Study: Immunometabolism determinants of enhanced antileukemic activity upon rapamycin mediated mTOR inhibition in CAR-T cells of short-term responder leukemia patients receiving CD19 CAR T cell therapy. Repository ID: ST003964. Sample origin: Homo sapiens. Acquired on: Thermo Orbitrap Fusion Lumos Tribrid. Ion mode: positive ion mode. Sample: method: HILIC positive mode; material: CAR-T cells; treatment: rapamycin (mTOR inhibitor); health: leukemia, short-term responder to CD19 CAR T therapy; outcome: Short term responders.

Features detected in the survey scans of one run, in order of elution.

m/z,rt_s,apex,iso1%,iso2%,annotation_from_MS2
144.9822,488,3.1e6,-,-,
118.1226,493,9.2e6,7,-,C6H16NO+
74.0964,494,7.2e6,-,-,
102.1277,495,3.5e6,-,-,C6H16N+
144.9822,495,3.1e6,-,-,
74.0965,495,6.9e6,5,-,
524.3708,497,5.4e6,29,5,LPC 18:0; C26H54NO7P [M+H]+
144.9822,499,2.8e6,-,-,
496.3396,500,3.9e6,27,5,LPC 16:0; C24H50NO7P [M+H]+
179.0353,503,5.4e6,4,43,
158.1539,507,1.5e6,10,-,
74.0964,508,7.9e6,-,-,
627.5347,509,5.8e6,45,18,C41H71O4+
104.1070,511,3.0e7,0,-,Choline; C5H14NO [M]+
327.1413,511,3.5e6,10,-,
269.0882,512,7.2e6,11,-,
137.0458,513,2.8e7,5,-,
291.0703,513,3.1e6,10,-,
74.0964,514,8.3e6,5,-,
711.0698,521,1.5e6,9,-,
713.0667,521,1.7e6,12,81,
104.1070,525,3.6e7,0,-,Choline; C5H14NO [M]+
144.9822,525,1.2e7,4,45,
105.1102,526,1.9e6,2,-,
74.0964,526,6.6e6,-,-,
102.1277,531,1.7e6,-,-,
74.0964,533,3.9e6,-,-,
118.1226,539,1.9e7,0,-,C6H16NO+
144.9822,539,7.2e6,-,-,
146.9804,539,3.4e6,-,-,
86.0964,539,2.8e6,6,-,C5H12N+
208.1162,544,2.1e6,9,-,
83.0604,545,1.5e6,-,-,
118.1226,561,1.2e7,-,-,C6H16NO+
86.0964,562,1.7e6,-,-,C5H12N+
265.1772,563,1.6e6,13,-,
179.0353,564,4.0e6,4,46,
118.0863,567,2.3e6,-,-,
83.0604,567,1.5e6,-,-,
144.9822,571,4.8e6,-,-,
146.9804,571,2.1e6,-,-,
181.0285,571,2.4e6,6,-,
140.0019,571,2.2e6,-,-,
199.0012,571,1.6e6,-,-,
74.0964,576,1.4e6,-,-,
167.0897,577,1.5e8,8,-,
121.0842,577,6.9e7,8,-,
104.0576,577,8.6e6,6,-,
144.9822,577,4.6e6,-,-,
166.0866,577,2.5e6,-,-,
118.0652,577,1.7e6,-,-,
119.0685,578,2.2e6,7,5,
189.0716,578,2.1e6,8,-,
371.1186,580,2.0e6,-,-,
122.0875,581,3.5e6,-,-,
118.0863,583,1.9e7,-,-,
106.0863,583,2.1e6,-,-,
167.1629,583,1.5e6,8,-,
74.0964,584,1.9e6,-,-,
132.1019,584,2.4e6,7,-,C6H14NO2+
176.1394,585,1.5e6,8,-,
144.9822,587,4.6e6,-,-,
146.9804,587,2.0e6,-,-,
218.1387,588,3.4e6,10,-,
106.0863,590,2.4e6,5,-,Diethanolamine; C4H11NO2 [M+H]+
269.0803,590,1.6e6,9,6,C8H17N2O6S+
265.1118,592,3.1e6,11,4,
176.8754,594,2.3e6,-,-,
316.9204,594,4.5e6,8,-,
136.9402,595,1.5e8,2,15,
234.9173,595,1.5e8,4,22,
332.8943,595,1.2e8,7,29,
430.8712,595,2.2e7,8,34,
528.8480,595,1.5e7,10,40,
626.8250,595,6.5e6,15,50,
318.8786,595,3.8e6,7,30,
336.8903,595,3.4e6,9,6,
238.9133,595,2.0e6,5,-,
414.8973,595,2.0e6,8,31,
220.9017,595,1.9e6,-,-,
724.8017,595,1.6e6,16,59,
218.9433,597,3.5e6,5,16,
118.0863,599,2.8e6,-,-,
118.1226,599,2.3e6,-,-,C6H16NO+
74.0964,604,1.8e6,-,-,
83.0604,604,1.4e6,-,-,
179.0353,604,1.5e6,5,-,
146.9804,607,1.9e6,-,-,
106.0863,609,3.4e6,5,-,Diethanolamine; C4H11NO2 [M+H]+
74.0964,611,1.9e6,5,-,
253.0854,614,4.3e6,8,5,C8H17N2O5S+
144.9822,617,4.3e6,-,-,
235.0748,619,5.3e6,8,4,C8H15N2O4S+
204.1230,620,6.4e6,10,-,Acetylcarnitine; C9H17NO4 [M+H]+
181.0285,620,2.6e6,-,-,
140.0019,621,2.6e6,4,-,
199.0012,621,2.0e6,-,-,
126.1365,625,5.3e7,6,1,
131.1178,625,5.2e6,7,-,1-Piperazineethanol; C6H14N2O [M+H]+
203.0526,625,2.3e6,-,-,
80.1310,625,2.8e7,4,-,
399.2145,626,7.6e6,-,-,
317.2116,626,6.0e6,-,-,
481.2174,626,4.6e6,-,-,
170.1003,626,7.7e7,6,-,
334.1065,626,5.9e7,9,2,
252.1034,626,1.9e7,8,-,
416.1097,626,1.9e7,12,-,
498.1125,626,1.8e7,14,-,
284.9724,626,1.6e6,-,-,
127.1398,626,1.6e6,-,-,
292.9602,626,1.4e6,-,-,
580.1154,627,1.2e7,18,-,
662.1184,627,5.4e6,-,-,
744.1211,627,2.6e6,-,-,
254.9829,629,1.3e7,7,-,
720.5169,629,1.5e6,-,-,
268.9986,629,1.0e9,7,1,
186.9954,629,5.5e8,4,1,
351.0015,629,3.8e8,9,2,
433.0045,629,3.6e8,11,2,
104.9923,629,3.4e8,2,1,
515.0075,629,2.4e8,14,3,
597.0107,629,1.1e8,14,4,
761.0160,629,2.6e7,20,6,
843.0187,629,1.5e7,21,5,
638.0121,629,5.3e6,-,-,
720.0148,629,4.6e6,-,-,
638.5144,629,1.9e6,-,-,
679.5156,629,1.5e6,-,-,
679.0133,630,4.7e7,16,5,
418.9891,630,3.9e6,-,-,
500.9919,630,3.2e6,-,-,
336.9860,630,2.8e6,-,-,
802.0177,630,2.6e6,-,-,
172.9797,630,1.9e6,-,-,
178.2892,630,1.6e6,-,-,
884.0202,630,1.6e6,-,-,
582.9948,631,1.8e6,-,-,
268.9815,631,6.7e6,-,-,
268.9851,631,6.5e6,-,-,
186.9856,631,3.5e6,-,-,
432.9696,631,2.3e6,-,-,
104.9881,631,1.7e6,-,-,
187.0081,631,1.5e6,-,-,
761.5178,631,1.4e6,-,-,
556.9954,633,2.2e6,-,-,
638.9991,633,1.6e6,-,-,
415.9952,633,7.3e6,13,-,
497.9980,633,6.1e6,12,-,
580.0009,633,3.7e6,20,-,
662.0041,633,1.7e6,-,-,
333.9921,634,1.5e7,6,4,
251.9890,634,1.1e7,4,5,
126.0219,635,3.5e7,2,5,C2H7NO3S [M+H]+
169.9858,635,2.1e7,2,4,
148.0039,635,1.0e7,3,4,
316.9825,635,3.0e6,4,8,
398.9855,635,2.1e6,-,-,
271.0079,642,2.2e6,6,-,
174.0138,642,1.8e6,5,-,
189.0048,642,6.4e6,4,-,
167.0229,643,2.3e7,4,1,
355.0204,643,5.5e6,9,3,
333.0385,644,9.4e6,10,2,
311.0567,644,8.6e6,8,2,
499.0539,644,2.4e6,13,4,
521.0357,644,1.9e6,16,6,
118.1226,645,1.6e6,-,-,C6H16NO+
144.9822,646,2.9e6,-,-,
179.0354,647,1.7e6,4,45,
186.9955,649,1.3e7,-,-,
268.9986,649,1.1e7,7,15,
351.0015,649,2.0e6,10,-,
333.0386,650,4.5e6,8,-,
311.0567,650,3.1e6,-,-,
144.9822,651,2.9e6,-,-,
194.1176,651,1.6e6,-,-,C11H16NO2+
83.0604,651,1.4e6,-,-,
341.0829,652,3.5e6,5,-,
363.0649,652,3.4e6,5,-,
385.0467,652,1.9e6,6,-,
197.0493,653,3.3e7,0,1,
349.1272,653,1.2e7,1,2,
371.1090,653,8.5e6,-,-,
219.0313,653,5.8e6,-,-,
393.0912,653,4.2e6,-,-,
415.0732,653,2.5e6,-,-,
196.0460,653,1.4e6,-,-,
457.1299,655,1.9e6,-,-,
543.1504,655,1.4e6,-,-,
283.0699,656,1.0e7,8,5,
521.1683,656,2.8e6,22,9,
261.0881,657,1.9e8,8,4,C8H18N2O4S [M+Na]+
239.1064,657,5.5e8,8,4,
499.1865,657,5.2e7,18,7,C16H36N4NaO8S2+
477.2045,657,4.7e7,19,8,C16H37N4O8S2+
297.1593,657,4.3e7,10,4,
737.2850,657,1.0e7,29,15,
277.0619,657,4.6e6,8,8,
